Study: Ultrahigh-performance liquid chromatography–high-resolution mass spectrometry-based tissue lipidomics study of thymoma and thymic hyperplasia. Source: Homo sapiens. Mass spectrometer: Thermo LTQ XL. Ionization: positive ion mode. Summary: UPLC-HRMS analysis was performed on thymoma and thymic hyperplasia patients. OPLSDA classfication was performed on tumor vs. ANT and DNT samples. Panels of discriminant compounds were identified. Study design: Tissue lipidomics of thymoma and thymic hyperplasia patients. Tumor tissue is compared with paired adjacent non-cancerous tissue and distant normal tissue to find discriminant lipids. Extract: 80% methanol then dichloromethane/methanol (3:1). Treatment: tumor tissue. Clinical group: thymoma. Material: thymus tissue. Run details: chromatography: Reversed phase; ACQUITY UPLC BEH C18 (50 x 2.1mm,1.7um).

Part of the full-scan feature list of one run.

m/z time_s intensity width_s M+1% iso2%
877.820 1007 5.2e4 4 - -
854.729 1007 2.9e4 17 - -
897.721 1007 2.6e4 15 - -
875.649 1007 2.5e4 8 - -
875.038 1007 1.6e4 8 - -
875.605 1007 1.5e4 10 - -
218.825 1007 1.4e4 7 - -
875.137 1007 1.2e4 9 140 -
221.916 1007 1.2e4 7 - -
938.817 1007 1.1e4 5 - -
796.739 1007 9.8e4 14 56 14
198.292 1007 6.2e4 4 - -
898.809 1007 4.1e4 6 - -
875.883 1007 4.0e4 7 - -
225.203 1007 3.1e4 12 - -
218.950 1007 3.0e4 10 - -
822.781 1007 2.8e4 9 - -
874.550 1007 2.7e4 6 242 -
875.970 1007 2.4e4 8 - -
944.825 1007 2.2e4 5 65 -
875.622 1007 2.1e4 8 - -
874.539 1007 1.8e4 8 136 -
880.764 1007 1.7e4 9 - -
225.454 1007 1.7e4 11 - -
876.027 1007 1.7e4 4 - -
212.196 1007 1.7e4 12 - -
958.879 1007 1.4e4 13 - -
601.486 1007 1.4e4 12 - -
283.548 1007 1.1e4 13 - -
283.742 1008 7.1e4 15 - -
874.677 1008 6.2e4 8 34 -
922.732 1008 4.5e4 15 42 -
200.167 1008 3.8e4 7 - -
875.892 1008 3.6e4 9 - -
338.330 1008 3.1e4 12 - -
931.838 1008 2.1e4 11 - -
857.760 1008 1.8e4 9 - -
901.689 1008 1.8e4 7 - -
875.583 1008 1.6e4 6 211 -
1046.857 1008 1.3e4 12 - -
241.545 1008 1.1e4 4 - -
919.812 1008 1.1e4 14 - -
869.700 1009 3.4e4 16 - -
875.663 1009 2.4e4 11 - -
338.334 1009 1.9e4 12 - -
857.778 1009 1.7e4 4 - -
856.776 1009 1.7e4 8 - -
875.187 1009 1.0e4 10 - -
429.415 1010 2.1e4 25 - -
874.609 1010 2.1e4 11 149 -
601.449 1010 1.0e4 7 - -
874.837 1011 1.1e5 9 - -
921.729 1011 8.0e4 14 - -
896.718 1011 7.7e4 15 - -
900.854 1011 6.2e4 8 - -
200.164 1011 3.9e4 17 - -
874.647 1011 2.1e4 5 - -
949.805 1011 1.5e4 9 - -
900.912 1011 1.4e4 10 - -
905.754 1012 9.8e4 15 57 -
853.726 1012 6.0e4 16 - -
102.981 1012 3.8e4 11 - -
978.847 1012 2.1e4 13 - -
429.420 1012 1.4e4 8 - -
812.762 1012 1.2e4 16 - -
602.487 1012 1.0e4 7 - -
900.722 1013 3.1e4 9 34 -
848.707 1013 1.8e4 5 - -
103.093 1013 1.3e4 12 - -
1045.852 1014 1.4e4 14 - -
901.779 1014 3.9e4 4 - -
384.337 1014 3.7e4 22 - -
874.706 1014 3.1e4 8 - -
914.815 1015 4.5e4 9 79 -
901.856 1015 2.3e4 4 - -
979.850 1015 1.6e4 12 - -
942.847 1015 1.3e4 15 - -
810.755 1016 8.1e4 13 65 -
167.013 1016 1.2e4 18 - -
917.834 1017 2.2e4 14 - -
385.341 1019 1.1e4 13 - -
876.739 1021 3.3e4 10 57 -
876.961 1021 1.8e4 9 - -
877.903 1021 1.6e4 9 - -
200.164 1022 3.1e4 4 - -
100.650 1022 2.6e4 11 - -
219.454 1022 1.8e4 10 - -
198.297 1023 4.0e4 13 - -
905.857 1023 3.5e4 13 - -
219.204 1023 3.0e4 10 21 -
103.205 1023 3.0e4 9 - -
960.895 1023 1.3e4 11 - -
1047.869 1023 1.3e4 11 54 -
876.572 1023 1.2e4 9 209 -
897.730 1023 8.7e4 14 52 21
907.770 1023 8.1e4 14 57 -
923.744 1023 5.7e4 15 62 -
855.741 1023 4.3e4 14 79 -
225.707 1023 1.9e4 10 - -
957.866 1023 1.8e4 30 - -
933.789 1023 1.1e4 12 - -
920.825 1023 1.1e4 14 74 -
876.763 1024 8.5e4 9 69 21
877.837 1024 6.9e4 9 35 -
876.850 1024 6.0e4 10 - -
876.748 1024 3.6e4 10 65 23
903.779 1024 2.9e4 9 50 -
928.855 1024 2.7e4 15 - -
871.715 1024 2.0e4 16 78 -
832.777 1024 1.7e4 7 70 -
273.494 1024 1.6e4 7 - -
903.738 1024 1.4e4 13 - -
946.842 1024 1.0e4 14 - -
198.299 1025 3.6e4 12 - -
858.790 1025 2.7e4 6 66 -
876.701 1025 2.2e4 10 53 -
902.924 1025 1.5e4 10 - -
902.692 1025 1.5e4 9 - -
603.502 1025 1.0e4 13 - -
876.899 1026 2.5e4 11 - -
903.871 1026 2.2e4 14 - -
502.292 1026 1.9e4 7 - -
933.856 1026 1.6e4 12 - -
876.660 1026 1.2e4 4 - -
384.374 1026 1.0e4 19 - -
851.836 1026 1.0e4 12 - -
902.732 1027 1.4e4 7 - -
944.863 1027 1.3e4 14 - -
980.862 1027 1.0e4 25 78 -
930.874 1028 2.1e4 6 - -
834.792 1029 1.2e4 7 - -
876.728 1030 1.6e4 4 69 -
429.420 1030 1.4e4 7 - -
838.786 1031 4.8e4 11 53 20
954.847 1031 4.4e4 14 65 -
200.164 1031 2.0e4 7 - -
876.900 1031 1.1e4 5 - -
916.831 1032 3.9e4 12 66 -
384.323 1033 1.0e4 13 - -
103.429 1037 2.2e4 7 - -
909.786 1038 5.1e4 11 51 17
925.761 1038 2.9e4 11 - -
959.882 1038 1.7e4 12 - -
200.165 1038 1.4e4 11 - -
935.801 1038 1.2e4 6 - -
100.650 1039 9.7e4 8 - -
100.762 1039 2.2e4 6 - -
860.805 1039 1.0e4 10 - -
854.807 1039 1.0e4 12 - -
883.772 1040 2.8e4 10 56 16
956.863 1041 2.7e4 27 - -
958.878 1041 2.5e4 27 - -
904.872 1041 1.4e4 10 42 108
338.332 1041 1.3e4 8 - -
853.805 1042 4.4e4 8 - -
926.763 1042 1.7e4 13 - -
908.853 1042 1.7e4 13 - -
752.558 1042 1.2e4 13 54 -
429.392 1042 1.1e4 7 - -
502.292 1043 1.7e4 9 - -
384.330 1044 1.4e4 16 - -
384.325 1045 1.1e4 26 - -
866.817 1048 1.8e4 17 49 -
892.832 1049 2.6e4 15 54 -
880.832 1056 4.4e4 12 68 14
121.120 1056 1.3e4 4 - -
384.336 1058 3.0e4 29 - -
429.393 1058 1.4e4 20 - -
384.324 1061 1.2e4 18 - -
894.847 1062 1.5e4 12 58 -
946.878 1062 1.1e4 16 84 -
200.161 1062 1.0e4 8 - -
920.862 1063 1.9e4 12 69 -
934.879 1071 3.6e4 12 60 -
960.894 1071 3.4e4 11 69 -
908.863 1071 3.0e4 11 73 -
429.372 1073 1.0e4 28 - -
